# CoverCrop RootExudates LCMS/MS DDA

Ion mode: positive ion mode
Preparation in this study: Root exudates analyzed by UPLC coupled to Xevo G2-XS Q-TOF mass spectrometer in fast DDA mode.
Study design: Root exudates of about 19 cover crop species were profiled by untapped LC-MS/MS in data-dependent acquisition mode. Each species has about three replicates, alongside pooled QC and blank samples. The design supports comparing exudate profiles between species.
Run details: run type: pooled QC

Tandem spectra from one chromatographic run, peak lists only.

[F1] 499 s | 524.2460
(205.095,180) / (209.083,202) / (219.138,180) / (227.254,251) / (229.111,164) / (241.094,158) / (246.163,147) / (253.147,425) / (265.155,180) / (295.194,169) / (313.152,160) / (346.661,169) / (363.116,240) / (402.143,153) / (432.336,180) / (456.277,158) / (515.896,164) / (524.242,999)

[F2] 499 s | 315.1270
(91.054,141) / (105.069,103) / (121.030,186) / (135.119,190) / (147.871,124) / (149.099,121) / (163.111,999) / (168.074,103) / (173.106,196) / (191.107,234) / (193.123,110) / (202.102,169) / (226.090,107) / (233.103,117) / (246.166,141) / (256.076,158) / (259.143,114) / (301.162,107)

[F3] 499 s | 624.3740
(137.061,34) / (154.080,30) / (167.118,66) / (190.104,40) / (190.112,39) / (254.118,71) / (300.092,31) / (386.196,50) / (444.334,999) / (445.334,289) / (462.345,107) / (465.211,31) / (601.968,31) / (604.297,36)

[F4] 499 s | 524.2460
(101.120,428) / (138.098,285) / (164.927,398) / (197.153,296) / (213.102,367) / (235.172,408) / (283.114,469) / (308.143,999) / (309.096,469) / (336.180,357) / (361.138,418) / (397.224,418) / (421.195,367) / (425.307,448) / (483.246,388) / (490.305,296) / (490.401,316) / (508.194,520)

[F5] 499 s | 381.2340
(123.048,177) / (142.058,343) / (158.030,182) / (167.028,161) / (170.004,177) / (171.060,999) / (171.070,484) / (173.080,630) / (174.087,307) / (200.166,250) / (217.145,187) / (285.176,151) / (295.163,218) / (323.218,172) / (336.288,463) / (336.304,423) / (340.175,218) / (364.300,612)

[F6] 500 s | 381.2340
(81.076,91) / (100.121,148) / (130.067,109) / (133.101,199) / (136.057,163) / (171.062,999) / (171.074,137) / (173.077,360) / (174.130,239) / (200.172,100) / (207.035,94) / (207.100,154) / (263.166,91) / (295.155,127) / (314.020,115) / (329.249,115) / (336.284,221) / (341.166,115)

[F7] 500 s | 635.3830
(112.078,325) / (291.074,395) / (331.196,302) / (345.140,302) / (347.201,418) / (406.169,302) / (431.158,395) / (447.269,372) / (456.114,290) / (469.356,348) / (482.226,453) / (495.768,999) / (509.036,313) / (540.348,778) / (553.169,709) / (553.186,778) / (595.264,406) / (617.801,674)

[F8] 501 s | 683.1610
(146.061,826) / (314.171,942) / (337.062,538) / (343.131,615) / (359.124,730) / (403.226,711) / (412.321,961) / (455.240,845) / (482.737,999) / (494.823,749) / (524.266,615) / (547.216,653) / (573.293,980) / (604.216,615) / (644.638,942) / (648.345,711) / (664.514,596) / (667.608,576)

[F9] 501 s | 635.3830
(134.093,476) / (136.056,999) / (149.027,722) / (307.166,707) / (353.159,737) / (391.206,476) / (406.209,553) / (437.178,630) / (448.245,799) / (464.243,784) / (477.468,507) / (507.728,568) / (553.185,906) / (563.380,937) / (574.716,507) / (578.973,645) / (602.328,615) / (621.841,661)

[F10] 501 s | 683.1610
(91.054,399) / (122.929,428) / (175.153,713) / (223.063,556) / (294.221,471) / (299.090,514) / (347.230,385) / (360.100,399) / (477.094,613) / (516.435,414) / (525.128,371) / (528.235,471) / (529.717,471) / (578.283,585) / (643.403,999) / (650.988,428) / (651.296,471) / (657.372,428)

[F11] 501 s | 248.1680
(105.077,829) / (109.104,528) / (118.065,509) / (123.125,528) / (128.065,904) / (130.064,528) / (131.015,584) / (137.097,490) / (138.970,754) / (147.082,587) / (154.131,679) / (166.018,735) / (171.095,999) / (176.104,565) / (192.084,829) / (203.180,829) / (221.071,735) / (246.123,509)

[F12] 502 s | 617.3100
(115.073,292) / (142.030,999) / (152.118,366) / (161.103,999) / (164.078,402) / (205.043,427) / (209.085,390) / (215.140,366) / (287.094,341) / (392.071,329) / (434.756,378) / (471.234,366) / (475.294,305) / (518.187,622) / (555.838,390) / (573.302,366) / (576.281,414) / (600.398,402)

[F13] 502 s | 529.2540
(99.086,354) / (100.111,367) / (131.049,379) / (162.136,569) / (170.099,367) / (203.105,354) / (239.100,759) / (341.288,379) / (350.160,455) / (364.281,531) / (393.053,784) / (394.110,999) / (399.240,417) / (413.274,405) / (443.286,379) / (469.228,455) / (483.274,417) / (511.288,493)

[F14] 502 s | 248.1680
(68.059,370) / (91.056,993) / (105.072,887) / (119.084,443) / (133.100,412) / (136.110,787) / (147.125,999) / (149.081,686) / (163.070,401) / (164.119,549) / (165.116,380) / (166.028,380) / (193.118,454) / (203.076,401) / (205.021,760) / (206.109,518) / (208.082,782) / (231.109,591)

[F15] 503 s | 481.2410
(144.069,30) / (147.120,42) / (152.110,30) / (194.107,37) / (228.056,39) / (318.176,33) / (359.100,34) / (365.729,30) / (382.162,999) / (383.164,171) / (393.047,35) / (401.181,39) / (436.226,35)

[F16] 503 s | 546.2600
(144.071,810) / (176.156,621) / (212.156,837) / (218.177,999) / (254.221,553) / (278.086,445) / (279.191,621) / (283.168,445) / (339.215,513) / (378.157,486) / (400.265,472) / (420.335,445) / (441.151,553) / (465.073,486) / (486.294,445) / (499.278,459) / (529.401,553) / (536.250,486)

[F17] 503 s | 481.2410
(101.058,32) / (135.125,41) / (194.115,45) / (251.073,34) / (275.034,66) / (294.240,39) / (296.174,32) / (337.073,43) / (366.171,32) / (367.242,83) / (382.163,999) / (383.175,133) / (401.176,57) / (420.309,37) / (440.202,30) / (440.236,79) / (441.230,89) / (462.254,38)

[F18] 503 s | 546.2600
(119.087,721) / (148.936,999) / (177.090,388) / (218.791,569) / (241.059,555) / (241.158,388) / (249.139,444) / (251.086,541) / (288.202,416) / (290.174,624) / (350.251,458) / (360.185,402) / (362.253,444) / (395.152,458) / (413.899,471) / (424.273,652) / (494.090,721) / (535.993,471)

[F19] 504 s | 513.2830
(126.008,149) / (131.085,95) / (144.107,214) / (163.104,108) / (209.156,105) / (248.202,169) / (279.112,115) / (323.675,132) / (326.982,173) / (391.459,108) / (408.146,102) / (418.138,125) / (429.182,139) / (429.195,98) / (478.170,102) / (495.187,153) / (495.352,156) / (513.290,999)

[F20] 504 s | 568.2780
(81.030,285) / (115.077,341) / (121.065,483) / (133.085,999) / (207.109,507) / (210.139,428) / (221.140,713) / (226.132,285) / (263.135,293) / (337.238,467) / (401.174,555) / (409.236,388) / (451.701,301) / (475.779,285) / (476.124,301) / (528.328,602) / (550.437,428) / (551.319,364)

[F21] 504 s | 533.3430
(107.085,336) / (125.107,395) / (162.104,387) / (296.110,294) / (321.189,370) / (382.209,328) / (405.310,303) / (408.270,387) / (460.266,597) / (465.281,521) / (470.169,353) / (493.262,277) / (503.788,504) / (515.335,471) / (516.368,311) / (523.160,311) / (524.210,361) / (533.337,999)

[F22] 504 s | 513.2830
(135.079,225) / (203.116,230) / (203.147,205) / (226.059,200) / (226.070,245) / (247.175,195) / (284.261,505) / (306.143,215) / (310.199,235) / (349.194,285) / (391.833,250) / (454.236,185) / (455.191,270) / (466.260,175) / (479.296,285) / (495.288,200) / (496.242,180) / (513.281,999)

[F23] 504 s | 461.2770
(95.091,255) / (119.091,282) / (182.110,651) / (190.143,188) / (213.134,235) / (218.127,208) / (256.070,201) / (270.097,181) / (282.284,262) / (291.163,275) / (304.171,282) / (351.213,201) / (352.207,221) / (362.145,195) / (365.061,228) / (426.198,315) / (443.292,195) / (461.277,999)

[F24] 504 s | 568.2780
(89.060,461) / (105.071,267) / (114.084,282) / (121.054,145) / (121.066,700) / (121.071,270) / (131.087,217) / (133.089,999) / (172.139,225) / (195.106,141) / (235.172,171) / (255.119,145) / (269.150,141) / (269.158,369) / (289.161,156) / (427.159,145) / (463.098,137) / (497.783,240)

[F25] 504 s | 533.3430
(127.076,321) / (187.147,425) / (233.052,482) / (258.114,425) / (334.218,356) / (337.063,436) / (367.144,700) / (375.124,333) / (381.663,379) / (387.226,390) / (392.250,345) / (393.123,558) / (410.953,356) / (430.250,425) / (431.271,781) / (440.255,494) / (453.081,402) / (493.262,999)

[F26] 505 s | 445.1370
(164.152,322) / (176.082,398) / (203.145,537) / (210.070,301) / (220.103,279) / (242.120,333) / (242.146,312) / (246.160,999) / (265.160,505) / (290.222,623) / (322.137,355) / (363.170,666) / (363.239,322) / (376.101,376) / (399.244,301) / (427.257,279) / (427.315,279) / (427.339,430)

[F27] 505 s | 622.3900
(177.116,269) / (207.065,432) / (245.162,269) / (251.139,279) / (275.213,355) / (353.242,259) / (395.076,999) / (415.723,365) / (450.232,279) / (462.242,298) / (501.239,269) / (506.754,288) / (522.831,355) / (547.214,269) / (573.331,288) / (577.322,375) / (604.444,653) / (605.266,422)

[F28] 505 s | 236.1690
(81.074,179) / (93.068,201) / (104.061,179) / (110.102,206) / (120.094,423) / (132.952,190) / (149.138,353) / (175.156,255) / (186.056,201) / (188.055,466) / (193.103,288) / (206.092,222) / (208.113,225) / (208.123,323) / (209.107,206) / (221.120,999) / (221.128,342) / (234.191,239)

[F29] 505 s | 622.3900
(107.098,492) / (129.103,478) / (214.081,579) / (233.161,680) / (283.122,478) / (321.172,623) / (332.063,463) / (340.128,478) / (371.770,463) / (425.157,536) / (464.319,565) / (499.409,738) / (505.198,521) / (507.383,565) / (528.345,478) / (583.242,492) / (594.318,999) / (613.424,594)

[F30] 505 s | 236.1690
(79.059,202) / (93.075,268) / (96.997,120) / (109.065,117) / (110.109,171) / (121.099,133) / (121.105,154) / (138.085,128) / (166.081,159) / (175.145,117) / (179.164,120) / (180.180,113) / (193.088,155) / (206.107,357) / (220.127,113) / (221.112,302) / (221.126,999) / (236.171,234)
